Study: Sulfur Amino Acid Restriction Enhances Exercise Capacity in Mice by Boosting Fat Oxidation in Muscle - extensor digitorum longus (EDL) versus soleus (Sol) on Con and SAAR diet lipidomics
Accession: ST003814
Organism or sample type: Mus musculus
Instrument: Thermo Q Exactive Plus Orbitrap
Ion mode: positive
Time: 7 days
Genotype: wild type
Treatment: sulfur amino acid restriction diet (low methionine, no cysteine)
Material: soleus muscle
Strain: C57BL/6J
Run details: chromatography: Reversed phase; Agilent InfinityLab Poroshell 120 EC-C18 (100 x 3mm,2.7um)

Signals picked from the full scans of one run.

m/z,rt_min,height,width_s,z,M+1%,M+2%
251.237,7.64,3.4e5,8,-,-,-
427.268,7.64,2.3e5,22,-,-,-
436.378,7.64,2.0e5,10,-,-,-
371.326,7.67,1.5e6,17,-,-,-
298.346,7.67,1.2e6,13,1,21,-
269.211,7.67,1.0e6,14,1,21,-
428.336,7.67,5.4e5,66,1,30,-
410.362,7.67,3.0e5,17,-,-,-
718.530,7.67,1.8e5,7,-,-,-
388.211,7.69,1.3e6,10,1,24,-
498.400,7.69,1.3e6,11,1,21,-
810.557,7.69,1.1e6,10,1,41,-
440.357,7.69,1.0e6,22,1,25,-
343.153,7.69,4.5e5,10,-,-,-
416.243,7.69,4.4e5,8,-,-,-
707.282,7.69,3.9e5,6,-,-,-
430.258,7.69,3.2e5,6,-,-,-
674.504,7.69,3.1e5,11,-,-,-
381.109,7.69,3.1e5,7,-,-,-
268.263,7.69,3.1e5,17,-,-,-
311.200,7.69,2.6e5,15,-,-,-
532.384,7.71,1.5e6,10,1,28,-
319.262,7.71,4.7e5,20,-,-,-
766.530,7.74,1.7e6,10,1,43,11
270.315,7.74,1.3e6,10,1,17,-
257.190,7.74,4.3e5,21,-,-,-
413.229,7.74,2.7e5,6,-,-,-
279.174,7.74,2.4e5,7,-,-,-
299.140,7.74,2.4e5,7,-,-,-
327.195,7.74,2.2e5,18,-,-,-
360.216,7.76,8.8e5,8,-,-,-
302.219,7.76,7.5e5,21,-,-,-
360.237,7.76,5.0e5,10,-,-,-
343.190,7.76,4.5e5,11,-,-,-
336.253,7.76,4.3e5,13,-,-,-
497.317,7.76,4.0e5,18,-,-,-
630.478,7.76,3.8e5,10,-,-,-
282.279,7.76,3.4e5,17,-,-,-
367.320,7.76,2.6e5,8,-,-,-
325.213,7.76,2.4e5,6,-,-,-
256.299,7.76,2.3e5,8,-,-,-
477.217,7.76,1.9e5,6,-,-,-
494.420,7.76,1.8e5,25,-,-,-
614.353,7.76,1.8e5,6,-,-,-
540.425,7.76,1.8e5,82,-,-,-
629.383,7.78,1.2e6,7,1,48,-
352.248,7.78,1.1e6,11,1,22,-
488.358,7.78,1.1e6,11,1,27,-
546.285,7.78,9.9e5,13,1,36,-
341.208,7.78,8.6e5,17,-,-,-
369.203,7.78,7.5e5,10,1,22,-
531.271,7.78,7.3e5,10,1,32,-
384.346,7.78,6.7e5,13,1,25,-
396.331,7.78,6.5e5,10,-,-,-
359.159,7.78,4.1e5,8,-,-,-
250.188,7.78,3.7e5,7,-,-,-
341.352,7.78,3.7e5,11,-,-,-
551.240,7.78,3.3e5,11,-,-,-
514.410,7.78,2.7e5,62,-,-,-
375.252,7.78,2.5e5,11,-,-,-
500.394,7.78,2.5e5,63,-,-,-
327.289,7.78,2.3e5,49,-,-,-
296.258,7.78,2.0e5,17,-,-,-
302.268,7.78,2.0e5,11,-,-,-
752.481,7.78,2.0e5,6,-,-,-
379.305,7.78,1.9e5,6,-,-,-
388.305,7.78,1.9e5,39,-,-,-
544.420,7.78,1.8e5,61,-,-,-
651.365,7.81,1.2e6,6,1,41,-
361.270,7.81,7.1e5,8,-,-,-
414.300,7.81,5.8e5,8,1,31,-
586.452,7.81,5.2e5,11,-,-,-
363.206,7.81,4.5e5,7,-,-,-
407.315,7.81,3.8e5,15,-,-,-
360.253,7.81,3.0e5,7,-,-,-
418.331,7.81,2.8e5,44,-,-,-
402.321,7.81,2.3e5,17,-,-,-
708.454,7.81,2.2e5,11,-,-,-
398.362,7.81,2.2e5,39,-,-,-
296.222,7.81,2.1e5,10,-,-,-
353.151,7.81,2.1e5,6,-,-,-
426.393,7.83,1.3e6,11,1,26,-
412.378,7.83,8.6e5,11,1,31,-
438.393,7.83,6.6e5,10,1,32,-
440.409,7.83,4.7e5,13,-,-,-
372.346,7.83,3.7e5,15,-,-,-
341.304,7.83,3.6e5,10,-,-,-
402.357,7.83,3.5e5,13,-,-,-
359.257,7.83,3.2e5,17,-,-,-
584.473,7.83,3.0e5,8,-,-,-
458.383,7.83,2.8e5,37,-,-,-
526.410,7.83,2.7e5,62,-,-,-
322.243,7.83,2.7e5,7,-,-,-
430.352,7.83,2.5e5,41,-,-,-
354.336,7.83,2.5e5,15,-,-,-
664.429,7.83,2.4e5,10,-,-,-
421.330,7.83,2.4e5,45,-,-,-
820.598,7.83,2.0e5,6,-,-,-
374.232,7.83,1.9e5,7,-,-,-
568.457,7.83,1.8e5,77,-,-,-
313.216,7.85,1.7e6,10,1,20,-
448.341,7.85,1.6e6,10,1,24,-
297.082,7.85,7.2e5,8,-,-,-
444.331,7.85,7.1e5,20,1,23,-
251.179,7.85,5.8e5,10,-,-,-
360.362,7.85,5.4e5,8,-,-,-
494.324,7.85,4.0e5,15,-,-,-
383.315,7.85,3.9e5,15,-,-,-
540.447,7.85,3.6e5,10,-,-,-
371.101,7.85,3.5e5,8,-,-,-
251.154,7.85,3.0e5,7,-,-,-
299.061,7.85,3.0e5,7,-,-,-
620.403,7.85,2.6e5,8,-,-,-
528.425,7.85,2.4e5,79,-,-,-
281.051,7.85,2.2e5,6,-,-,-
449.287,7.85,2.0e5,25,-,-,-
352.305,7.85,1.8e5,6,-,-,-
554.441,7.85,1.7e5,93,-,-,-
500.371,7.88,1.1e6,8,1,32,-
374.289,7.88,7.3e5,17,-,-,-
421.232,7.88,7.0e5,8,-,-,-
542.426,7.88,5.5e5,10,1,31,-
498.355,7.88,5.1e5,7,-,-,-
335.279,7.88,4.7e5,11,-,-,-
271.226,7.88,4.2e5,28,-,-,-
496.420,7.88,4.1e5,10,-,-,-
359.211,7.88,4.1e5,8,-,-,-
334.191,7.88,4.0e5,8,-,-,-
452.394,7.88,3.4e5,10,-,-,-
351.192,7.88,3.2e5,8,-,-,-
355.224,7.88,2.7e5,8,-,-,-
516.366,7.88,2.7e5,7,-,-,-
776.572,7.88,2.5e5,8,-,-,-
435.346,7.88,1.7e5,55,-,-,-
460.326,7.90,1.6e6,10,1,25,-
406.279,7.90,1.2e6,8,-,-,-
275.200,7.90,7.0e5,49,-,-,-
348.237,7.90,5.7e5,8,-,-,-
488.324,7.90,4.9e5,13,-,-,-
395.315,7.90,4.1e5,59,-,-,-
738.442,7.90,2.4e5,17,-,-,-
408.368,7.90,2.3e5,11,-,-,-
364.341,7.90,2.0e5,8,-,-,-
346.237,7.90,1.7e5,10,-,-,-
259.154,7.92,1.5e6,8,1,13,-
434.311,7.92,1.0e6,8,1,17,-
313.273,7.92,8.2e5,32,1,23,-
448.326,7.92,8.0e5,8,-,-,-
273.184,7.92,5.7e5,22,-,-,-
695.339,7.92,5.7e5,7,-,-,-
517.256,7.92,5.6e5,14,1,35,-
440.373,7.92,4.9e5,55,-,-,-
399.177,7.92,3.8e5,11,-,-,-
743.418,7.92,2.9e5,6,-,-,-
298.274,7.92,2.6e5,11,-,-,-
378.248,7.92,2.4e5,7,-,-,-
338.266,7.92,2.1e5,8,-,-,-
499.403,7.92,1.8e5,7,-,-,-
647.261,7.95,1.0e6,7,1,44,-
351.099,7.95,6.2e5,8,-,-,-
400.306,7.95,5.6e5,10,-,-,-
423.346,7.95,4.5e5,13,-,-,-
732.546,7.95,4.3e5,14,1,49,-
510.451,7.95,3.6e5,11,-,-,-
327.158,7.95,2.6e5,7,-,-,-
347.315,7.95,2.3e5,8,-,-,-
573.463,7.95,1.9e5,8,-,-,-
322.244,7.95,1.9e5,17,-,-,-
687.443,7.97,7.0e5,6,-,-,-
496.435,7.97,6.7e5,14,1,29,-
409.330,7.97,6.1e5,14,1,32,-
642.341,7.97,6.0e5,11,1,44,-
380.258,7.97,3.5e5,10,-,-,-
468.368,7.97,3.1e5,81,-,-,-
411.346,7.97,2.9e5,11,-,-,-
613.277,7.97,2.6e5,6,-,-,-
612.467,7.97,2.1e5,7,-,-,-
555.452,7.97,1.9e5,10,-,-,-
383.278,7.97,1.9e5,10,-,-,-
688.519,7.99,6.8e5,11,1,39,-
351.308,7.99,6.3e5,8,-,-,-
343.203,7.99,5.4e5,7,-,-,-
333.242,7.99,3.3e5,93,-,-,-
291.252,7.99,2.5e5,8,-,-,-
678.253,7.99,2.1e5,8,-,-,-
279.159,7.99,1.9e5,11,-,-,-
453.357,7.99,1.9e5,18,-,-,-
544.339,8.02,8.5e5,16,1,27,-
414.357,8.02,6.3e5,18,1,28,-
605.381,8.02,4.9e5,7,1,45,-
442.388,8.02,4.5e5,17,-,-,-
419.312,8.02,4.3e5,13,-,-,-
318.206,8.02,3.5e5,13,-,-,-
619.438,8.02,1.8e5,7,-,-,-
454.373,8.04,6.3e5,10,-,-,-
574.316,8.04,5.7e5,11,1,40,-
470.420,8.04,2.7e5,71,-,-,-
474.357,8.04,2.4e5,10,-,-,-
384.274,8.04,1.7e5,20,-,-,-
644.493,8.06,9.9e5,11,1,34,-
